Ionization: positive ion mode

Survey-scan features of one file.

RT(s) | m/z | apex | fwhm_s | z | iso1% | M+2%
3 | 130.966 | 3.7e1 | 2 | - | - | -
12 | 102.094 | 1.9e1 | 7 | - | - | -
12 | 130.970 | 3.8e1 | 8 | - | - | -
12 | 107.949 | 1.5e1 | 4 | - | - | -
13 | 186.951 | 2.5e1 | 4 | - | - | -
16 | 185.980 | 1.6e1 | 3 | - | - | -
17 | 118.941 | 2.0e1 | 10 | - | - | -
19 | 143.960 | 2.8e1 | 4 | - | - | -
20 | 102.090 | 2.5e1 | 4 | - | - | -
23 | 143.956 | 3.1e1 | 3 | - | - | -
25 | 145.930 | 2.6e1 | 2 | - | - | -
28 | 118.941 | 1.8e1 | 7 | - | - | -
30 | 117.936 | 2.6e1 | 21 | - | - | -
32 | 143.960 | 2.8e1 | 11 | - | - | -
33 | 130.965 | 3.7e1 | 4 | - | - | -
33 | 102.090 | 2.0e1 | 4 | - | - | -
35 | 145.929 | 3.0e1 | 7 | - | - | -
36 | 118.944 | 2.1e1 | 6 | - | - | -
37 | 135.942 | 2.3e1 | 6 | - | - | -
41 | 146.166 | 5.0e1 | 5 | - | - | -
42 | 786.801 | 3.8e1 | 4 | - | - | -
42 | 153.034 | 2.8e1 | 4 | - | - | -
43 | 110.262 | 6.3e1 | 3 | - | - | -
43 | 556.861 | 6.2e1 | 4 | - | - | -
43 | 869.834 | 5.2e1 | 3 | - | - | -
43 | 753.857 | 5.2e1 | 4 | - | - | -
43 | 757.837 | 4.8e1 | 2 | - | - | -
43 | 123.041 | 4.7e1 | 4 | - | - | -
43 | 585.883 | 3.9e1 | 4 | - | - | -
43 | 263.937 | 3.8e1 | 4 | - | - | -
43 | 271.945 | 3.5e1 | 4 | - | - | -
43 | 483.846 | 3.3e1 | 4 | - | - | -
43 | 468.909 | 2.8e1 | 2 | - | - | -
43 | 110.308 | 2.7e1 | 3 | - | - | -
43 | 943.292 | 2.4e1 | 2 | - | - | -
43 | 189.095 | 2.1e1 | 4 | - | - | -
43 | 356.924 | 2.0e1 | 3 | - | - | -
43 | 1071.789 | 1.9e1 | 3 | - | - | -
43 | 606.854 | 1.9e1 | 3 | - | - | -
43 | 1015.763 | 1.7e1 | 3 | - | - | -
43 | 214.913 | 6.8e1 | 4 | - | - | -
43 | 754.850 | 6.8e1 | 3 | - | - | -
43 | 701.796 | 6.8e1 | 3 | - | - | -
43 | 557.855 | 6.6e1 | 3 | - | - | -
43 | 584.887 | 6.4e1 | 4 | - | - | -
43 | 785.809 | 6.0e1 | 4 | - | - | -
43 | 127.025 | 5.9e1 | 4 | - | - | -
43 | 497.901 | 5.7e1 | 4 | - | - | -
43 | 615.869 | 5.7e1 | 5 | - | - | -
43 | 443.879 | 5.5e1 | 3 | - | - | -
43 | 105.004 | 4.8e1 | 4 | - | - | -
43 | 273.968 | 4.5e1 | 3 | - | - | -
43 | 482.850 | 4.3e1 | 4 | - | - | -
43 | 297.943 | 4.3e1 | 4 | - | - | -
43 | 132.996 | 4.2e1 | 4 | - | - | -
43 | 783.807 | 3.9e1 | 3 | - | - | -
43 | 568.840 | 3.6e1 | 3 | - | - | -
43 | 898.802 | 3.5e1 | 4 | - | - | -
43 | 152.035 | 3.3e1 | 4 | - | - | -
43 | 926.814 | 3.0e1 | 4 | - | - | -
43 | 813.820 | 2.8e1 | 3 | 2 | 50 | -
43 | 1097.789 | 1.9e1 | 4 | - | - | -
43 | 884.303 | 1.5e1 | 3 | 2 | 167 | -
44 | 755.837 | 6.7e1 | 4 | - | - | -
44 | 756.837 | 5.9e1 | 3 | - | - | -
44 | 116.986 | 4.3e1 | 4 | - | - | -
44 | 899.790 | 3.6e1 | 3 | - | - | -
44 | 675.816 | 3.3e1 | 3 | - | - | -
44 | 156.011 | 1.9e1 | 3 | - | - | -
44 | 226.902 | 1.9e1 | 4 | - | - | -
44 | 570.826 | 1.8e1 | 4 | - | - | -
44 | 256.940 | 5.2e1 | 3 | - | - | -
44 | 133.001 | 3.6e1 | 5 | - | - | -
44 | 115.990 | 3.6e1 | 4 | - | - | -
44 | 446.826 | 3.5e1 | 3 | - | - | -
44 | 683.820 | 3.5e1 | 4 | - | - | -
44 | 117.945 | 3.0e1 | 4 | - | - | -
44 | 1057.775 | 1.8e1 | 3 | - | - | -
51 | 120.065 | 5.5e1 | 6 | - | - | -
52 | 159.077 | 6.6e1 | 3 | - | - | -
52 | 252.977 | 4.6e1 | 4 | - | - | -
52 | 298.987 | 2.9e1 | 3 | - | - | -
53 | 203.050 | 5.1e1 | 3 | - | - | -
55 | 111.043 | 6.5e1 | 2 | - | - | -
55 | 129.055 | 6.2e1 | 2 | - | - | -
55 | 109.028 | 5.5e1 | 3 | - | - | -
55 | 204.089 | 3.2e1 | 3 | - | - | -
55 | 1650.488 | 2.4e1 | 3 | - | - | -
56 | 885.240 | 6.7e1 | 3 | - | - | -
56 | 146.089 | 5.6e1 | 2 | - | - | -
56 | 1048.298 | 5.2e1 | 2 | 1 | 92 | -
56 | 1578.468 | 6.4e1 | 3 | 2 | 110 | -
56 | 174.076 | 5.5e1 | 2 | - | - | -
56 | 1407.910 | 4.4e1 | 3 | 2 | 171 | -
56 | 1227.357 | 4.4e1 | 2 | - | - | -
56 | 305.139 | 3.0e1 | 7 | - | - | -
56 | 189.035 | 3.0e1 | 5 | - | - | -
56 | 1033.291 | 2.2e1 | 3 | - | - | -
57 | 448.165 | 6.5e1 | 4 | - | - | -
57 | 867.770 | 5.4e1 | 3 | - | - | -
57 | 381.631 | 5.2e1 | 4 | - | - | -
57 | 1751.528 | 4.9e1 | 3 | - | - | -
57 | 708.209 | 4.8e1 | 4 | - | - | -
57 | 1038.321 | 4.8e1 | 3 | - | - | -
57 | 514.115 | 4.7e1 | 4 | - | - | -
57 | 1922.095 | 4.3e1 | 4 | - | - | -
57 | 477.156 | 3.2e1 | 6 | - | - | -
57 | 133.061 | 2.8e1 | 7 | - | - | -
57 | 184.070 | 2.0e1 | 6 | - | - | -
57 | 229.153 | 5.8e1 | 4 | - | - | -
57 | 525.660 | 5.4e1 | 4 | - | - | -
57 | 354.104 | 5.3e1 | 4 | - | - | -
57 | 643.163 | 5.3e1 | 5 | - | - | -
58 | 265.015 | 6.5e1 | 4 | - | - | -
58 | 1543.339 | 6.8e1 | 3 | - | - | -
58 | 776.112 | 4.5e1 | 3 | - | - | -
58 | 304.145 | 2.1e1 | 5 | - | - | -
59 | 569.121 | 4.9e1 | 3 | - | - | -
59 | 382.876 | 3.3e1 | 5 | - | - | -
59 | 1202.241 | 2.9e1 | 7 | 1 | 83 | -
59 | 105.110 | 1.9e1 | 10 | - | - | -
59 | 1604.328 | 1.3e1 | 3 | - | - | -
59 | 243.995 | 5.6e1 | 3 | - | - | -
59 | 169.013 | 5.1e1 | 2 | - | - | -
59 | 1239.189 | 5.0e1 | 5 | 1 | 53 | -
59 | 624.065 | 4.1e1 | 3 | - | - | -
59 | 861.108 | 3.9e1 | 3 | - | - | -
59 | 304.151 | 2.5e1 | 8 | - | - | -
59 | 1216.198 | 2.5e1 | 5 | - | - | -
60 | 543.121 | 5.6e1 | 3 | - | - | -
60 | 143.032 | 1.9e1 | 6 | - | - | -
60 | 904.067 | 1.9e1 | 3 | - | - | -
61 | 509.033 | 3.0e1 | 8 | - | - | -
61 | 500.121 | 1.8e1 | 3 | - | - | -
61 | 805.180 | 5.9e1 | 7 | - | - | -
61 | 455.010 | 4.3e1 | 7 | - | - | -
61 | 120.065 | 2.3e1 | 6 | - | - | -
61 | 509.022 | 2.2e1 | 5 | - | - | -
61 | 1220.220 | 1.8e1 | 4 | - | - | -
62 | 261.040 | 4.7e1 | 8 | - | - | -
62 | 1139.249 | 3.5e1 | 4 | - | - | -
62 | 874.060 | 3.0e1 | 5 | - | - | -
62 | 806.171 | 2.9e1 | 6 | - | - | -
62 | 709.205 | 1.7e1 | 3 | - | - | -
62 | 800.134 | 1.6e1 | 3 | - | - | -
62 | 837.133 | 5.2e1 | 7 | - | - | -
62 | 776.100 | 4.5e1 | 7 | - | - | -
62 | 247.037 | 4.2e1 | 7 | - | - | -
62 | 525.152 | 4.0e1 | 5 | 1 | 41 | -
62 | 576.105 | 4.0e1 | 3 | - | - | -
62 | 836.128 | 3.8e1 | 12 | - | - | -
62 | 343.125 | 2.0e1 | 5 | - | - | -
63 | 325.113 | 4.7e1 | 9 | - | - | -
63 | 448.156 | 3.7e1 | 6 | - | - | -
63 | 1065.312 | 3.7e1 | 4 | - | - | -
63 | 354.104 | 3.6e1 | 2 | - | - | -
63 | 775.129 | 3.1e1 | 6 | - | - | -
63 | 109.027 | 1.6e1 | 3 | - | - | -
63 | 265.015 | 4.2e1 | 5 | - | - | -
63 | 576.090 | 3.9e1 | 4 | - | - | -
63 | 325.108 | 3.9e1 | 6 | - | - | -
63 | 414.041 | 2.5e1 | 8 | - | - | -
63 | 133.059 | 2.4e1 | 10 | - | - | -
64 | 335.071 | 3.0e1 | 3 | - | - | -
64 | 806.179 | 2.5e1 | 2 | - | - | -
64 | 275.992 | 4.6e1 | 7 | - | - | -
64 | 495.010 | 3.6e1 | 5 | - | - | -
64 | 576.098 | 3.1e1 | 4 | - | - | -
64 | 486.038 | 1.5e1 | 4 | - | - | -
66 | 495.017 | 3.7e1 | 9 | - | - | -
66 | 433.028 | 2.9e1 | 3 | - | - | -
66 | 462.184 | 1.5e1 | 2 | - | - | -
67 | 516.998 | 6.2e1 | 5 | - | - | -
67 | 499.106 | 3.4e1 | 6 | - | - | -
67 | 102.090 | 1.5e1 | 3 | - | - | -
67 | 531.068 | 2.4e1 | 4 | - | - | -
68 | 490.174 | 5.3e1 | 6 | - | - | -
68 | 205.951 | 1.6e1 | 4 | - | - | -
68 | 500.114 | 1.4e1 | 3 | - | - | -
69 | 127.040 | 4.7e1 | 3 | - | - | -
69 | 189.033 | 1.8e1 | 5 | - | - | -
70 | 384.078 | 2.5e1 | 5 | 1 | 32 | -
70 | 116.037 | 1.3e1 | 6 | - | - | -
70 | 165.052 | 3.3e1 | 10 | - | - | -
70 | 138.056 | 3.1e1 | 9 | - | - | -
71 | 143.032 | 2.1e1 | 6 | - | - | -
71 | 494.005 | 2.5e1 | 8 | - | - | -
71 | 113.962 | 1.4e1 | 4 | - | - | -
72 | 277.028 | 6.1e1 | 5 | - | - | -
73 | 230.991 | 2.7e1 | 7 | - | - | -
73 | 157.008 | 2.6e1 | 4 | - | - | -
73 | 325.040 | 6.6e1 | 4 | - | - | -
73 | 129.020 | 2.8e1 | 4 | - | - | -
73 | 189.038 | 2.1e1 | 3 | - | - | -
73 | 139.000 | 1.5e1 | 3 | - | - | -
74 | 705.109 | 2.5e1 | 5 | - | - | -
74 | 557.115 | 1.6e1 | 6 | - | - | -
74 | 305.128 | 1.5e1 | 2 | - | - | -
75 | 279.051 | 1.5e1 | 3 | - | - | -
75 | 143.037 | 1.3e1 | 4 | - | - | -
